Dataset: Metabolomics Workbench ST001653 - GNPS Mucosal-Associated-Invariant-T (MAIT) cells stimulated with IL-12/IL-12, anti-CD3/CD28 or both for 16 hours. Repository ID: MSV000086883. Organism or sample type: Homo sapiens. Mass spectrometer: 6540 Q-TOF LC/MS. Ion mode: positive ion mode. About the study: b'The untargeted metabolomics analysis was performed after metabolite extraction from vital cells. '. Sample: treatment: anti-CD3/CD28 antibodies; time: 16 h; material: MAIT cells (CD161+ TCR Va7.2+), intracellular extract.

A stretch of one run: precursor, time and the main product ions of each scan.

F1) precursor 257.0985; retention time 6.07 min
83.0499[67]
83.0884[4]
85.0502[9]
138.9817[55]
153.0502[8]
172.8580[70]
172.9118[5]
198.9297[100]
198.9787[5]
198.9934[3]
199.0199[10]
199.2467[9]
200.9239[46]
200.9657[7]
242.0021[19]

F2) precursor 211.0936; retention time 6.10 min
72.9364[19]
96.8697[9]
96.9615[8]
105.0331[27]
120.9529[29]
122.9668[100]
123.0303[3]
152.9772[21]
176.9574[6]

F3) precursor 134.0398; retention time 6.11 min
60.9839[8]
63.0251[3]
75.0017[100]
75.0386[4]
84.9588[23]
86.0170[24]
88.0114[23]
92.9000[49]
93.0124[26]
101.9678[9]
119.0351[18]

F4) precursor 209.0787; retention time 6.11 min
66.1000[4]
93.9742[86]
94.0112[7]
98.9882[77]
124.9658[81]
138.9594[100]
139.0030[6]
139.0281[7]
140.8638[32]
149.9054[52]
162.0173[32]
167.9143[71]
167.9701[5]
175.9122[12]
177.9111[67]
177.9574[5]

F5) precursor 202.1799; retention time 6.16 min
62.0603[100]
62.0924[6]
84.9571[12]
100.0379[89]
100.0955[4]
102.0893[40]
102.1199[9]
120.9525[68]
120.9861[9]
121.0013[3]
121.0357[6]
121.1136[28]
156.9417[59]
166.9912[41]
173.1588[6]

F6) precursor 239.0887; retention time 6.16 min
72.9352[38]
72.9648[3]
74.9307[62]
113.0611[4]
115.9556[54]
115.9760[12]
116.0024[5]
137.9359[3]
148.8454[7]
148.9004[5]
149.8352[48]
151.9213[49]
151.9756[2]
158.9197[43]
172.8633[100]
172.9243[6]
172.9757[2]
182.9915[27]
197.8691[51]
197.9250[5]
200.9193[30]
239.0849[47]

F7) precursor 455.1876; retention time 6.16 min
84.9635[2]
231.9705[7]
252.8148[9]
297.0955[16]
297.1246[5]
382.7538[16]
401.7010[38]
408.8079[7]
409.1656[20]
437.1248[4]
437.3645[16]
455.1854[100]

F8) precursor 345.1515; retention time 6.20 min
68.0242[23]
136.0622[100]
148.0603[22]
160.1516[4]
240.8552[5]
248.8527[7]
303.1898[19]
309.8390[11]
329.1649[3]
334.7868[20]
345.1468[4]

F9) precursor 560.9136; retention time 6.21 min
97.0280[86]
97.0513[9]
136.0621[100]
136.9561[11]
149.0677[65]
177.0628[49]
192.2253[2]
268.0388[8]
468.7310[73]
468.7961[4]
468.8187[7]
516.7354[12]
537.5647[18]

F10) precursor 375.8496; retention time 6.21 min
84.0431[84]
105.0661[70]
224.8001[66]
234.9102[6]
249.0830[22]
260.1099[100]
260.1522[11]
261.1123[16]
271.8498[77]
274.8445[56]
303.7762[12]
305.3313[13]
314.8042[73]
318.0671[13]

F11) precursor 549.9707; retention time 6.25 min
62.0126[17]
97.0258[100]
97.0693[5]
97.0802[5]
130.0188[23]
169.0172[31]
338.2145[23]
381.2650[17]
381.4153[8]
383.0959[28]
387.9809[8]
406.7882[16]
448.7136[91]
457.6776[67]
457.7287[9]
478.9138[15]
479.1200[43]
490.6532[98]
505.8113[52]
515.9687[35]
531.9640[44]
532.9525[23]

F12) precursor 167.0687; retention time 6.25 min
67.9343[8]
68.9412[5]
84.0282[10]
84.9592[100]
85.0383[4]
96.9356[10]
121.0750[17]

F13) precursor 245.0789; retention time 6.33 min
61.9472[11]
72.0796[100]
85.0632[30]
100.9309[28]
102.0886[26]
117.9531[41]
118.0120[4]
119.0346[7]
160.8951[37]
160.9173[9]
162.9147[75]
162.9519[7]
162.9847[4]
172.8579[27]
189.0071[4]
189.2072[14]
194.8000[10]
198.8323[54]
198.8640[6]
208.9269[77]
226.2640[5]

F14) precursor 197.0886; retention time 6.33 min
63.8932[9]
69.0680[79]
69.0917[9]
94.9652[30]
102.9483[35]
109.9569[14]
113.9622[48]
113.9816[41]
114.0196[2]
114.0435[2]
116.9635[14]
116.9749[9]
117.9323[44]
120.9517[64]
120.9982[3]
121.9676[7]
133.9791[23]
138.9616[100]
139.0276[7]
154.0757[8]
168.9966[95]
169.0469[6]

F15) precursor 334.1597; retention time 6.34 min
86.0963[49]
136.0599[56]
173.1272[51]
175.0720[83]
175.1100[6]
200.8399[8]
202.0861[27]
227.1476[22]
233.8378[54]
240.8404[34]
240.8648[10]
246.0287[31]
249.8578[22]
270.8559[100]
272.8451[19]
275.7723[9]

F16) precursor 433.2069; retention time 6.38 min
90.9767[39]
137.0237[71]
137.0558[6]
143.9016[13]
155.0700[70]
182.9302[35]
208.1614[14]
298.6738[5]
331.2756[21]
346.1231[4]
359.7175[3]
372.4072[32]
374.7784[40]
374.8373[5]
375.8147[52]
378.8498[47]
378.9299[3]
379.8981[100]
379.9678[8]
380.8229[23]
398.8383[13]

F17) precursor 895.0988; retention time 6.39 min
76.8757[82]
191.0119[16]
336.7531[38]
356.2357[11]
439.3680[14]
480.9946[19]
548.7130[5]
698.1220[28]
798.8002[36]
805.7133[100]
841.7034[38]
842.4603[24]
843.1189[18]
844.5025[26]
860.5318[19]
862.4106[46]

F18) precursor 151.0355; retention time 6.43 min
66.0182[32]
66.9319[30]
68.9819[100]
69.0166[2]
69.0552[44]
69.0715[20]
69.0914[3]
69.9817[58]
70.9786[44]
71.0137[3]
82.9429[15]
84.9385[72]
84.9798[4]
107.9575[53]
107.9850[6]
109.0733[29]
110.0076[48]
110.0286[8]
110.0553[2]
123.0844[13]
137.0094[8]
139.9771[5]

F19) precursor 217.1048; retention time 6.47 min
111.0415[18]
113.9697[14]
136.9313[100]
137.0050[4]
137.0134[3]
138.9750[36]
155.0318[19]
163.9945[37]
166.9979[12]
217.1018[23]

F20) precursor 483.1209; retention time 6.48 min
98.0590[15]
106.9995[78]
112.0493[100]
112.0800[14]
136.0599[53]
136.1026[3]
176.1895[39]
179.0539[19]
180.0122[66]
184.1686[98]
184.2255[9]
208.0066[30]
233.0807[45]
266.0183[9]
387.7577[16]
403.0068[8]
404.2221[9]
405.8081[16]
406.9730[17]
407.0382[14]
428.7560[9]
455.1350[8]

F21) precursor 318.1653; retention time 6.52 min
75.0356[11]
86.0966[100]
98.9729[10]
148.0608[28]
148.0891[4]
152.0793[40]
152.1157[3]
164.8175[22]
181.9711[7]
185.8879[15]
201.8645[10]
234.8489[15]
236.8336[19]
238.9779[84]
239.0236[9]
239.0501[3]
243.7997[17]
243.8446[12]
265.8553[71]
265.9240[4]

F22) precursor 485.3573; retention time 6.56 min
73.0502[3]
84.0804[24]
136.0627[13]
157.0951[11]
183.9469[3]
184.1707[100]
184.2281[4]
185.1692[16]
211.8932[4]
241.0777[20]
342.7167[4]
385.2663[11]
386.2722[10]
388.1495[4]
424.7016[2]
425.3058[4]
440.7623[4]
485.3592[59]

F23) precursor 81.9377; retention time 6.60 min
71.3285[20]
80.1007[5]
81.9373[100]

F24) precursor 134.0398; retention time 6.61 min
60.9861[100]
61.0255[4]
64.9279[42]
64.9489[4]
74.9998[18]
82.0629[7]
92.1122[11]
92.9014[63]
98.9508[18]
102.0129[60]
102.0559[2]
116.9284[29]
118.9211[66]
118.9739[4]
119.0129[8]
119.0656[15]

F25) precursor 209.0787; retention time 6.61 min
70.9575[26]
80.9458[26]
82.0578[11]
84.9572[24]
85.0054[23]
99.9444[41]
104.9550[5]
113.0606[61]
149.9057[100]
149.9395[9]
149.9579[7]
151.8934[44]
151.9198[8]
167.9133[62]
173.0718[13]
173.9350[32]

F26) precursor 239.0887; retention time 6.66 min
118.9182[100]
124.9675[53]
150.9104[83]
150.9644[5]

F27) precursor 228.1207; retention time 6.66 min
65.9105[3]
84.9586[100]
84.9859[4]
84.9982[2]
94.0649[23]
94.0988[3]
113.9620[21]
113.9806[4]
116.0728[9]
123.9077[43]
123.9421[4]
145.0032[27]
156.8880[16]
212.9420[8]
213.8320[5]

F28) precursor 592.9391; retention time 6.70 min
80.9491[19]
136.0633[100]
136.0973[6]
148.0654[49]
284.1177[12]
288.6971[6]
288.9175[17]
293.1500[5]
437.4086[6]
483.2023[18]
493.2991[9]
505.4673[5]
509.3733[5]
520.0290[10]
530.8724[15]
534.5991[26]
534.7238[50]
546.7023[30]
554.6066[19]
555.1429[19]
555.5706[20]
561.9200[5]

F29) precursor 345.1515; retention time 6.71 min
102.0914[20]
114.9186[32]
137.0988[12]
172.1080[14]
172.8522[36]
172.8656[7]
251.9024[85]
251.9335[11]
262.8668[34]
263.9507[40]
266.0716[7]
267.3151[96]
271.2877[100]
284.2362[13]
287.8022[68]
293.8188[80]
311.8395[33]
327.2214[80]

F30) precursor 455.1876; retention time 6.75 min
112.0482[34]
262.9211[19]
294.8571[15]
313.9930[6]
327.8029[3]
333.8654[3]
355.7705[20]
355.8546[1]
392.7780[10]
455.1846[100]

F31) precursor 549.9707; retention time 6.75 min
136.0593[100]
172.0439[13]
286.6931[6]
288.8341[8]
378.8908[17]
396.7417[17]
406.7997[11]
407.2864[32]
408.6754[8]
452.9853[18]
465.3304[5]
486.1357[10]
496.1280[7]

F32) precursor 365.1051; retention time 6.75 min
74.9295[37]
100.1358[16]
133.9158[17]
193.9288[53]
203.0548[42]
206.9745[51]
207.0160[7]
221.1038[92]
246.2687[7]
270.9056[10]
282.7102[6]
307.8490[48]
308.7778[56]
308.8128[8]
313.8317[100]
313.9129[8]
324.7924[40]
325.0461[27]
325.1681[9]
325.8732[16]
329.0319[11]
329.6783[20]

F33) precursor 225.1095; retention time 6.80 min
78.0425[74]
78.0672[6]
90.9773[26]
92.9660[18]
112.9552[27]
122.9846[55]
123.0162[6]
132.0220[19]
137.9888[19]
144.0235[4]
144.9161[38]
144.9687[20]
148.9078[36]
153.0662[58]
156.8899[100]
156.9435[4]
186.0572[5]
204.0870[60]
204.1500[3]

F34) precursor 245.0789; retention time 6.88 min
84.9604[71]
93.9752[79]
94.0031[4]
100.0372[52]
118.9194[79]
118.9687[3]
128.8714[46]
128.9382[3]
144.8655[78]
168.8510[40]
172.8615[9]
186.8530[50]
188.9015[50]
188.9472[4]
201.8622[100]

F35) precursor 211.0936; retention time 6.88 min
63.0036[46]
72.9364[94]
72.9706[5]
96.9589[68]
127.0402[64]
127.0607[16]
131.9852[65]
132.0383[4]
138.9633[100]
138.9954[10]
139.0230[4]
152.0244[96]
152.0639[9]
152.0743[11]
152.9804[26]
153.0079[31]
181.8979[90]
181.9651[6]

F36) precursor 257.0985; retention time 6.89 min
101.9259[30]
111.9936[53]
134.9467[59]
134.9875[5]
153.8921[52]
173.8655[59]
188.8594[61]
197.8900[41]
197.9245[6]
198.9312[100]
201.8354[42]
250.8427[15]

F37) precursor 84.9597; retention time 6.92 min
69.0321[42]
84.9579[100]

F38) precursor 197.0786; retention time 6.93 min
71.9279[53]
71.9755[3]
84.0778[75]
84.9598[15]
85.9461[4]
96.9585[30]
114.0769[15]
115.9211[89]
115.9824[2]
134.1001[7]
138.9612[100]
138.9974[10]
139.0240[4]
140.9163[23]
144.8884[68]
155.0840[27]
169.0135[57]
169.0683[2]
179.9894[26]
180.0108[9]
192.8764[20]

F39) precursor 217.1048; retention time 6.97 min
62.0588[63]
62.0791[5]
83.0491[36]
91.9026[54]
102.9936[33]
118.0845[89]
118.1284[7]
128.8697[61]
131.9594[31]
136.0348[69]
136.0628[6]
136.8676[100]
136.9224[4]
143.0776[16]
155.0711[41]
155.0934[7]
164.8721[62]
198.9010[23]
198.9250[23]
198.9502[5]
200.9332[19]
217.1034[61]

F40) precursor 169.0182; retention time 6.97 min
81.0010[53]
82.9774[6]
85.0651[45]
85.0919[4]
88.9518[19]
88.9796[46]
89.9394[100]
89.9783[4]
104.0062[44]
104.0268[7]
105.8981[3]
118.9193[48]
118.9502[5]
122.9669[31]
123.0940[3]
123.1152[3]
124.1012[10]

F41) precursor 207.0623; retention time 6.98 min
66.9841[35]
67.0019[6]
70.9785[11]
81.0005[15]
96.9955[36]
97.0293[3]
120.9522[13]
123.0110[8]
125.0281[100]
125.0843[3]
130.9072[46]
135.9662[14]
138.9628[37]
139.0246[5]
149.9100[24]
150.8703[4]
151.0051[33]
156.8694[2]
166.9579[46]
166.9923[5]
169.0157[78]
169.0732[4]

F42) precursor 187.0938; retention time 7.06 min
60.9364[25]
75.8869[16]
86.9554[35]
99.9688[8]
100.9562[19]
101.9639[100]
102.0049[4]
102.9579[33]
103.9601[4]
142.9085[26]
142.9516[2]
171.9338[15]
172.8839[7]
174.2109[4]
184.9835[14]

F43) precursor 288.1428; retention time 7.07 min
80.0620[8]
81.0584[86]
81.1088[4]
91.0540[45]
108.0877[10]
128.8710[18]
131.0027[29]
136.0620[100]
136.0904[13]
162.8916[84]
162.9457[6]
169.9884[31]
170.1150[79]
174.0405[10]
186.8989[45]
201.8135[23]
206.8809[16]
224.8891[12]
225.8352[21]
231.8673[32]
231.8965[4]
252.8309[18]

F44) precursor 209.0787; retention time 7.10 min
72.9360[35]
76.0274[22]
76.0545[4]
96.9346[32]
120.9496[86]
120.9898[7]
124.0142[81]
124.0511[7]
124.0676[7]
125.0456[40]
138.9628[62]
140.9959[12]
149.9033[75]
151.9039[71]
151.9191[29]
152.9766[27]
167.0808[66]
167.9121[11]
169.0155[100]
169.0618[8]
196.8361[80]
196.8828[4]

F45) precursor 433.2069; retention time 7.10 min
84.9579[8]
155.0685[100]
155.1182[6]
155.1361[2]
177.0624[16]
254.9493[58]
293.9031[25]
323.7466[49]
323.8318[3]
323.8620[2]
355.7948[15]
380.8373[14]
404.8701[61]
404.9105[11]
404.9843[3]
410.9997[7]
433.2065[24]

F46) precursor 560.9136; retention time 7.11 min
61.8853[6]
136.0605[59]
179.1452[8]
210.7947[23]
213.7964[11]
222.8372[9]
271.1289[30]
303.7825[4]
314.7109[6]
333.3504[10]
361.9122[13]
371.7480[8]
404.0645[9]
412.8920[17]
444.4583[3]
448.4348[5]
456.0289[100]
456.1151[9]
479.7179[21]
504.5796[30]
517.7563[26]
544.7839[25]

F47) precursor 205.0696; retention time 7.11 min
104.9573[63]
104.9925[4]
106.9724[100]
107.0238[3]
136.9065[38]
166.9583[54]

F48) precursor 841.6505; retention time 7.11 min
228.2396[12]
427.8763[78]
549.4990[20]
564.4987[21]
596.1790[38]
623.4484[43]
663.5428[9]
736.4140[66]
768.0048[100]
768.1158[8]
778.5302[16]
795.8582[48]
795.9366[7]
802.6396[48]
806.7462[44]
808.2026[60]
808.5513[21]

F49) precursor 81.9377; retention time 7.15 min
68.9508[100]
72.9370[83]
72.9706[4]
81.9359[53]

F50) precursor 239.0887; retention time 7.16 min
76.0002[18]
84.0806[26]
95.8582[9]
99.9448[25]
136.1188[7]
136.8690[58]
137.1001[10]
151.9240[39]
151.9613[4]
152.9034[16]
166.0874[100]
166.1422[8]
170.8643[98]
170.9319[6]
173.0404[34]
220.0370[18]
220.2535[7]
221.0709[29]
221.2148[4]
232.8728[21]
234.0541[11]

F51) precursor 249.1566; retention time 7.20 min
84.9585[44]
98.0166[5]
111.0430[22]
113.9570[77]
113.9849[6]
114.0069[5]
152.0665[100]
162.9046[35]
167.0686[63]
167.1055[8]
174.9624[18]
249.1595[65]

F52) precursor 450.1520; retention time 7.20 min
75.9939[7]
136.1825[8]
157.9125[50]
157.9237[18]
179.2192[12]
303.0984[36]
345.1561[5]
349.9077[100]
349.9867[6]
357.2013[7]
364.3934[8]
364.6568[26]
379.1954[25]
379.4019[26]
397.7718[84]
397.8446[17]
399.2114[34]
399.4308[23]
434.0535[11]
450.1467[36]

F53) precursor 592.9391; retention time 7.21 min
84.9616[85]
85.0016[4]
136.0594[73]
152.0574[32]
164.0581[53]
164.0970[4]
165.0568[97]
165.0927[9]
248.7865[14]
300.0282[11]
343.9742[10]
438.3162[6]
446.8753[40]
470.0994[39]
507.7592[38]
525.6884[59]
529.6505[38]
529.6732[9]
537.7440[9]
538.7769[59]
560.9059[100]
561.0134[10]

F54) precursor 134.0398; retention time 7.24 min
60.9863[100]
75.0022[28]
80.0481[23]
86.0186[19]
92.8990[50]
92.9415[3]
93.0110[20]
93.0294[4]
103.1381[7]
118.9204[99]
118.9743[4]
125.0738[12]

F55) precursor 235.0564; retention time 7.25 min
83.0947[7]
84.9586[100]
113.9643[42]
133.0081[40]
137.9889[6]
146.0185[64]
169.9568[18]
169.9871[3]
175.9142[38]
192.8554[19]
193.9277[44]
198.9289[57]
198.9696[3]
198.9885[6]
216.8953[35]

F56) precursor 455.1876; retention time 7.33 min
135.0008[14]
135.0249[3]
136.0630[59]
136.0984[5]
253.2956[16]
287.9843[7]
331.8376[39]
345.8472[58]
345.9424[5]
354.9387[46]
365.9499[32]
393.2523[8]
393.9988[6]
404.8145[26]
407.8474[26]
407.9302[3]
418.7924[37]
419.0411[36]
419.0868[5]
448.3542[13]
455.1863[100]

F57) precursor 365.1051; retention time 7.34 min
124.0056[56]
130.0651[88]
130.1142[4]
164.0543[41]
165.0209[21]
201.1340[4]
239.0870[68]
249.0654[14]
252.9381[27]
270.8136[100]
270.8828[10]
277.1266[59]
277.1654[8]
285.7162[4]
288.9837[41]
289.0190[3]
290.8243[34]
296.0488[17]
301.8041[38]
310.8810[24]
329.6891[38]

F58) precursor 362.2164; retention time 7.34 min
81.0698[42]
81.0885[6]
97.0269[100]
97.0717[4]
102.0928[52]
136.0611[58]
152.0549[38]
172.8118[16]
185.0396[62]
185.0767[4]
203.0529[44]
203.0926[7]
225.2377[10]
313.8065[22]
345.1586[26]
345.2245[7]
348.9904[9]
362.2133[44]

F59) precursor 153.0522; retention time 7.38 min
60.9862[75]
67.9340[100]
68.0564[75]
68.9427[36]
83.9356[20]
84.9385[57]
84.9636[7]
85.9444[46]
104.9559[68]
104.9832[5]
110.0717[80]
113.8549[16]

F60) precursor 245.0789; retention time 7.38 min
74.9693[22]
114.0138[50]
114.0623[3]
114.9597[15]
123.0768[59]
136.9076[51]
148.1023[14]
156.8633[55]
156.8957[4]
156.9196[3]
170.8656[39]
188.9044[52]
203.0686[12]
225.8660[100]
225.9018[10]
225.9314[3]
228.0922[31]
229.8163[73]
231.2798[25]

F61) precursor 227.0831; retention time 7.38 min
69.0997[53]
84.9582[84]
170.9933[100]
171.0165[19]

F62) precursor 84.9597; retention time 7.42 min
61.7666[9]
73.5632[27]
74.4611[22]
79.9396[100]
79.9811[4]

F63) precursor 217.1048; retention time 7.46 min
85.9420[4]
89.0202[78]
89.0555[5]
99.0425[29]
100.0487[98]
100.1080[4]
100.9909[81]
111.1227[21]
112.9883[29]
115.0043[22]
117.9334[94]
117.9777[4]
118.9191[66]
118.9496[9]
135.8706[100]
135.9319[4]
141.1570[13]
146.0688[91]
146.0938[16]
146.1187[6]
174.0999[17]
217.1040[60]
